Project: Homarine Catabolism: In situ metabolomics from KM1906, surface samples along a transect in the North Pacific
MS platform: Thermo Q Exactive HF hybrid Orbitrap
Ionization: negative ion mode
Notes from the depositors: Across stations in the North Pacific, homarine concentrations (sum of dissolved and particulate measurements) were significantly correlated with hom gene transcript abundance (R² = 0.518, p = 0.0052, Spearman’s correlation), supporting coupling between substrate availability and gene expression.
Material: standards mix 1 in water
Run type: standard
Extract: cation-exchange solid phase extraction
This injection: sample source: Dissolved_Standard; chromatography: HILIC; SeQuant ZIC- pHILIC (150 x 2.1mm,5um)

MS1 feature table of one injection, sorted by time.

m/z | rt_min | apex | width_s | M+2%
130.040 | 13.62 | 1.6e5 | 16 | -
263.953 | 13.62 | 8.1e4 | 31 | -
93.008 | 13.62 | 8.0e4 | 7 | -
102.063 | 13.62 | 6.7e4 | 14 | -
340.931 | 13.64 | 4.1e5 | 21 | -
194.868 | 13.64 | 1.5e5 | 87 | -
61.036 | 13.64 | 7.7e4 | 6 | -
94.029 | 13.64 | 7.2e4 | 15 | -
226.875 | 13.67 | 7.1e4 | 40 | -
107.024 | 13.67 | 5.5e4 | 16 | -
119.024 | 13.67 | 5.3e4 | 7 | -
216.934 | 13.68 | 1.1e5 | 19 | -
341.931 | 13.68 | 8.7e4 | 18 | -
92.049 | 13.70 | 2.6e5 | 328 | -
150.962 | 13.70 | 1.8e5 | 20 | -
244.929 | 13.70 | 7.4e4 | 20 | -
264.950 | 13.73 | 1.0e5 | 13 | -
172.970 | 13.73 | 9.1e4 | 24 | -
184.991 | 13.74 | 3.4e5 | 21 | -
94.995 | 13.74 | 2.6e5 | 24 | -
325.184 | 13.74 | 1.7e5 | 8 | -
105.018 | 13.74 | 1.4e5 | 16 | -
186.158 | 13.74 | 9.2e4 | 38 | -
241.996 | 13.74 | 8.1e4 | 8 | -
147.066 | 13.74 | 5.5e4 | 4 | -
107.933 | 13.76 | 2.2e5 | 74 | -
133.051 | 13.76 | 5.7e4 | 11 | -
136.051 | 13.79 | 1.8e5 | 10 | -
212.969 | 13.79 | 1.1e5 | 23 | -
138.986 | 13.79 | 9.7e4 | 10 | -
212.976 | 13.79 | 5.7e4 | 9 | -
188.913 | 13.79 | 5.5e4 | 8 | -
312.943 | 13.81 | 1.3e5 | 10 | -
296.963 | 13.81 | 1.1e5 | 12 | -
146.024 | 13.81 | 8.5e4 | 37 | -
445.905 | 13.81 | 6.7e4 | 17 | -
116.927 | 13.82 | 3.9e5 | 8 | -
61.001 | 13.82 | 3.0e5 | 9 | -
141.000 | 13.82 | 2.1e5 | 52 | -
206.967 | 13.82 | 1.3e5 | 17 | -
